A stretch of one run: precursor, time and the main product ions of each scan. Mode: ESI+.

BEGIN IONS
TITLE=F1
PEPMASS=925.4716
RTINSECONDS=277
334.157 5
709.288 5
737.770 5
772.951 5
797.381 5
917.513 6
920.704 6
922.008 100
922.202 5
923.015 32
END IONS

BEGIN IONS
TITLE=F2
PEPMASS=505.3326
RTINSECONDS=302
106.065 12
127.990 12
145.022 12
183.000 11
299.960 15
348.420 12
388.935 12
423.021 11
487.360 12
505.338 100
END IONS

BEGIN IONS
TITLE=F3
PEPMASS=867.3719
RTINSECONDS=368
212.927 8
244.153 8
416.140 13
426.229 9
437.192 12
453.165 100
453.239 12
454.175 36
455.174 12
864.508 8
END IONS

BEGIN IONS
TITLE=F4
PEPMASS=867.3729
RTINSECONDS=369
203.996 8
433.896 8
453.168 100
453.256 7
453.553 7
454.168 26
455.164 18
456.180 9
652.010 8
786.947 8
END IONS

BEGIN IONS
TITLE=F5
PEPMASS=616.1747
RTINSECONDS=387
137.051 17
140.064 11
417.174 13
493.572 11
498.142 13
557.162 41
558.161 22
559.170 14
614.183 21
616.173 100
END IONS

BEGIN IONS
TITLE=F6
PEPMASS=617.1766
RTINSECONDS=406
339.293 43
360.421 34
459.243 61
460.241 44
555.182 36
557.165 98
557.214 44
558.172 39
614.182 57
617.175 100
END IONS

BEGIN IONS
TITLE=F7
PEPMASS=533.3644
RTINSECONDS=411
212.936 8
213.055 9
236.116 8
258.040 10
389.296 8
416.228 8
422.231 8
451.249 8
477.206 9
533.363 100
END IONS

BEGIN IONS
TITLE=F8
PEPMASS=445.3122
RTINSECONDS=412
142.060 10
147.021 10
149.935 12
157.047 12
193.115 11
212.991 12
264.961 11
329.280 14
366.165 10
445.312 100
END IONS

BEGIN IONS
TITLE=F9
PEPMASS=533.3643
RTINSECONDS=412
147.016 14
184.077 14
232.102 16
262.936 14
387.126 13
435.326 14
448.122 12
456.374 17
531.714 13
533.369 100
END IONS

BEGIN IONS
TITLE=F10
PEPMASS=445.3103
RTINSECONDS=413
149.018 12
299.942 12
322.302 13
332.238 13
339.220 13
368.916 11
399.254 15
419.158 24
443.354 12
445.315 100
END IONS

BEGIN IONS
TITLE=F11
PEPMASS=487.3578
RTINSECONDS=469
125.094 9
200.074 10
246.875 11
262.192 9
311.151 9
369.898 11
397.184 11
418.246 9
418.311 12
487.358 100
END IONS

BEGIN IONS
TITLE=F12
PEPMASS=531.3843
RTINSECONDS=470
141.172 12
177.078 20
205.133 16
259.063 19
331.202 16
354.954 14
390.320 16
431.493 20
499.996 18
531.390 100
END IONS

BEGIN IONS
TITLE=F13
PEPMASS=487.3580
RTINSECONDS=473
134.038 17
157.086 13
235.046 12
298.275 13
341.196 11
343.215 14
347.200 13
351.238 12
393.169 10
487.361 100
END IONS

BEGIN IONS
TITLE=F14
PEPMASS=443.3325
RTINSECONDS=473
181.114 11
182.052 11
197.119 12
212.942 10
233.027 9
282.120 10
341.189 9
362.197 10
403.352 11
443.331 100
END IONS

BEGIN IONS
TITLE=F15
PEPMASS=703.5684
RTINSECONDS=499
86.098 11
135.004 13
184.072 100
369.164 13
413.281 13
424.314 12
439.278 13
509.249 12
536.321 12
703.566 14
END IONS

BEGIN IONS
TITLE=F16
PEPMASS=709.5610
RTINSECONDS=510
184.077 4
353.266 100
354.267 21
355.268 6
363.272 3
378.294 5
378.337 4
379.281 89
380.285 18
381.286 5
END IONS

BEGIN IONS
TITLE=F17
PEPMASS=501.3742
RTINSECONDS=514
115.082 15
140.067 14
140.901 12
142.947 23
186.024 13
196.026 12
199.108 14
226.064 17
455.151 14
501.377 100
END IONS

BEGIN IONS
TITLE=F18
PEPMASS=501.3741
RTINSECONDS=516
140.906 10
142.952 10
176.077 10
190.058 12
195.131 14
208.754 9
248.095 10
278.699 10
286.777 10
501.374 100
END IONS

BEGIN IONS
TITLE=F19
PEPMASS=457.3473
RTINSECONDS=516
121.103 12
160.987 12
175.148 14
183.121 11
336.250 14
361.161 12
367.124 12
387.236 13
455.204 14
457.348 100
END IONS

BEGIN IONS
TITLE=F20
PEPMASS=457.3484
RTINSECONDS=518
97.097 14
109.064 12
109.103 12
181.020 10
189.004 11
228.116 12
247.147 11
273.066 16
340.304 14
457.350 100
END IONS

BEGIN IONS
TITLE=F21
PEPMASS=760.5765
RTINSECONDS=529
104.113 10
123.115 8
184.073 100
185.077 11
305.845 7
363.287 7
435.313 8
462.172 8
758.553 18
760.587 11
END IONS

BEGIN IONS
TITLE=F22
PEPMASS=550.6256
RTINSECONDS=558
95.094 12
298.347 13
332.952 11
351.088 12
381.289 12
381.318 14
501.001 11
513.082 12
516.162 10
550.627 100
END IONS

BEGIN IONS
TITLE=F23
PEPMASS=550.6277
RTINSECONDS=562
175.037 10
190.044 11
191.109 11
191.178 10
296.309 16
340.029 11
386.254 12
419.288 10
542.049 10
550.628 100
END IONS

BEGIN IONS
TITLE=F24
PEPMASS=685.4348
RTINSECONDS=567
110.103 13
115.071 18
120.079 13
143.068 12
184.075 13
376.333 13
395.114 11
416.878 11
683.324 12
685.434 100
END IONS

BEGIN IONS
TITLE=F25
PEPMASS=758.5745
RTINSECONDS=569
109.923 10
158.015 9
161.856 9
179.180 11
184.073 100
185.075 17
544.905 9
572.459 10
698.461 13
756.532 11
END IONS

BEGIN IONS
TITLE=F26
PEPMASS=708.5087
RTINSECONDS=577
117.091 17
120.005 16
184.074 100
495.262 62
551.324 31
552.348 19
607.391 46
608.387 40
640.387 17
663.453 40
END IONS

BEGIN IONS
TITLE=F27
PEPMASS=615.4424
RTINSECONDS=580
123.070 14
183.204 11
238.109 13
251.053 13
278.260 15
295.200 13
301.072 12
313.213 14
344.785 12
615.444 100
END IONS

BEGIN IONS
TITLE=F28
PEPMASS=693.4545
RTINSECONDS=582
162.907 10
177.168 9
200.127 11
211.110 11
246.994 10
311.287 16
505.347 15
690.440 13
691.456 10
693.456 100
END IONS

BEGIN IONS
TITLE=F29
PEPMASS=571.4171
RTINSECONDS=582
157.099 16
197.082 16
285.298 13
311.284 15
372.214 15
403.348 14
425.328 14
430.102 14
481.266 15
571.412 100
END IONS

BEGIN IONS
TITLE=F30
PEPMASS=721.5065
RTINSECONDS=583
115.077 15
184.070 30
495.261 17
496.278 18
551.330 55
552.326 26
607.393 37
608.394 19
663.453 56
685.433 100
END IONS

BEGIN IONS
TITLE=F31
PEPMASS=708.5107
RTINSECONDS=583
184.072 65
495.263 50
496.269 24
551.329 79
552.330 25
553.324 19
607.390 100
608.396 49
663.444 63
664.459 35
END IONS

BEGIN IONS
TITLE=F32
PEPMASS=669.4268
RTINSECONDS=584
87.043 94
87.062 37
200.119 69
203.131 64
415.230 60
483.353 44
553.322 43
610.403 60
665.461 43
669.432 100
END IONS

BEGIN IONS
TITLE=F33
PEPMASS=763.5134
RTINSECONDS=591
101.074 20
102.068 10
108.078 11
125.002 11
184.073 100
365.096 10
456.989 11
607.403 13
623.491 11
760.578 11
END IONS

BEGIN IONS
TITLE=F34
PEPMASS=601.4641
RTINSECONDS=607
111.110 14
117.091 13
305.917 12
376.287 12
404.742 13
469.249 13
517.400 11
568.445 11
598.517 11
601.465 100
END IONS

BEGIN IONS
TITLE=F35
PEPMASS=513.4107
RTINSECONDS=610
102.092 12
235.012 14
276.188 15
342.769 13
364.204 13
411.279 14
471.798 13
473.308 13
493.717 12
513.408 100
END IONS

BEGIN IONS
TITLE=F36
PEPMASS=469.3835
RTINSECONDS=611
121.098 12
123.079 13
161.015 13
164.145 14
176.077 13
240.887 13
328.808 13
407.205 14
428.327 12
469.385 100
END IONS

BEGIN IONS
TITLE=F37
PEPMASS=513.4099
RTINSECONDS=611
111.119 9
168.209 9
257.263 10
262.819 12
325.823 9
336.807 10
424.837 9
436.960 10
511.511 10
513.410 100
END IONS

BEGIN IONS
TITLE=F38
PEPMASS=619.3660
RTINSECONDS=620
116.072 17
120.982 16
146.044 17
335.215 19
389.332 16
451.262 18
594.386 15
596.414 21
617.455 22
619.365 100
END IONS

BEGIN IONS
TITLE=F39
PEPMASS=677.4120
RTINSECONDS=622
99.078 21
141.069 20
185.109 26
186.135 28
200.122 23
206.134 24
244.092 19
372.250 19
675.424 24
677.414 100
END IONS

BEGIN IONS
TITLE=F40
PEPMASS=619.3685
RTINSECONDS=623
80.948 33
145.125 33
233.169 31
246.133 39
283.843 36
284.711 36
286.821 31
573.392 32
616.578 100
617.359 35
END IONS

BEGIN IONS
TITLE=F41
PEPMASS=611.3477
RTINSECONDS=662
255.164 13
263.201 13
282.321 12
313.179 100
314.189 13
315.167 16
553.384 32
554.400 30
555.393 16
559.854 13
END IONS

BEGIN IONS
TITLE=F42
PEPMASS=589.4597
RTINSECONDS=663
184.890 5
351.737 5
371.705 5
391.157 5
420.029 5
455.164 5
467.305 6
527.482 6
587.545 100
587.634 6
END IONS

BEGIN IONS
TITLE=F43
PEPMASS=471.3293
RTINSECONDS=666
174.015 10
185.883 11
217.078 11
272.974 11
322.330 13
425.321 11
428.258 14
469.310 11
469.378 11
471.329 100
END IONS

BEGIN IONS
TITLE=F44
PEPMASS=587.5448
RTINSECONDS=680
72.984 8
148.979 12
174.057 8
185.890 9
216.921 20
233.083 8
282.283 8
329.149 8
415.008 8
587.546 100
END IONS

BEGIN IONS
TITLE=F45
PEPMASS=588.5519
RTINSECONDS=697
90.976 36
135.011 42
158.965 50
175.948 37
178.122 36
216.920 47
218.926 36
226.947 61
490.379 39
588.554 100
END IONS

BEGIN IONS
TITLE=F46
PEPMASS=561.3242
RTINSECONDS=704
90.976 21
158.963 13
236.199 15
323.151 14
442.388 14
515.311 30
529.479 14
559.378 100
559.519 66
561.324 81
END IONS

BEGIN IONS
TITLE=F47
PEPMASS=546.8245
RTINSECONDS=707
119.038 57
150.978 45
158.963 53
226.956 100
284.815 46
298.358 82
343.233 46
366.869 49
476.994 69
544.348 51
END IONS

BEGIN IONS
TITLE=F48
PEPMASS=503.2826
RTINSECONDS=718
113.057 14
147.064 12
148.987 13
223.132 12
313.279 15
319.133 12
371.168 13
400.236 14
437.214 12
503.281 100
END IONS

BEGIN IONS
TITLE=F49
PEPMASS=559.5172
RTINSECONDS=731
162.040 13
216.925 16
226.954 13
287.164 14
305.883 16
354.893 16
439.333 15
515.319 29
516.401 18
559.518 100
END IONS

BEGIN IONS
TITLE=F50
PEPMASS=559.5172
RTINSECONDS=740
106.970 22
190.900 19
216.924 21
226.949 39
377.920 19
494.964 18
515.314 37
515.353 20
557.363 20
559.518 100
END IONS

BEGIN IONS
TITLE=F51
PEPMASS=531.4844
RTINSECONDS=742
90.975 19
107.979 13
160.034 14
226.953 11
228.915 12
334.204 10
362.961 11
511.233 11
529.492 14
531.491 100
END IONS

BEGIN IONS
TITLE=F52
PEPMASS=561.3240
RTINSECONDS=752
134.021 18
163.004 15
226.964 17
230.979 16
299.305 15
421.439 16
515.319 28
559.384 50
559.512 84
561.324 100
END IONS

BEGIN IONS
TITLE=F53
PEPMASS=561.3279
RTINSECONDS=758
90.973 20
159.006 15
190.903 16
352.805 17
515.311 17
536.354 15
558.116 15
559.380 52
559.520 100
561.326 96
END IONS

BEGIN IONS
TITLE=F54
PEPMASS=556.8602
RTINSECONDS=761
87.041 52
88.046 59
134.017 50
158.967 52
218.914 81
226.948 100
304.941 54
497.014 52
503.126 48
553.359 51
END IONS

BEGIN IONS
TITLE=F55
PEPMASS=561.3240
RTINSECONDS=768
104.015 20
158.967 26
200.952 15
276.043 16
357.134 16
443.307 16
515.334 20
559.371 45
559.517 100
561.327 68
END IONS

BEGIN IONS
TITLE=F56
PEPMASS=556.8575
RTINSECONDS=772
87.047 86
90.983 100
97.957 77
148.948 82
150.929 76
294.937 73
311.302 87
327.211 92
363.143 87
492.812 77
END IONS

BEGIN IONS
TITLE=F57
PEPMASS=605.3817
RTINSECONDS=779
121.061 17
171.200 15
182.903 15
252.959 12
372.955 13
474.089 15
537.395 72
538.404 47
539.401 14
603.404 100
END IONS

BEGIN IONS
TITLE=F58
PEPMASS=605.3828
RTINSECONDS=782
204.982 10
291.160 10
417.142 10
457.304 9
537.394 100
537.458 14
538.393 33
538.485 10
539.420 10
603.407 35
END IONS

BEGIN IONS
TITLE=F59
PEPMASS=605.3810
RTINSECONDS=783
101.076 11
133.980 9
317.236 9
417.178 8
417.271 8
537.391 100
538.391 23
539.394 12
561.284 8
603.408 31
END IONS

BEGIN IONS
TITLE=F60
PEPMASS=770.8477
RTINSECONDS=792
146.982 7
158.965 16
164.010 7
200.948 7
226.952 100
294.944 27
362.927 35
430.913 20
432.907 7
498.900 9
END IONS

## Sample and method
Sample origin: Mus musculus
MS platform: maXis
Genotype: specific pathogen free
Health: healthy
Extract: ethanol-water (9:1)
Sex: female
Method: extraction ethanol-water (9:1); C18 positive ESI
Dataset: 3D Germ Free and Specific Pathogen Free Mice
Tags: mouse
MassIVE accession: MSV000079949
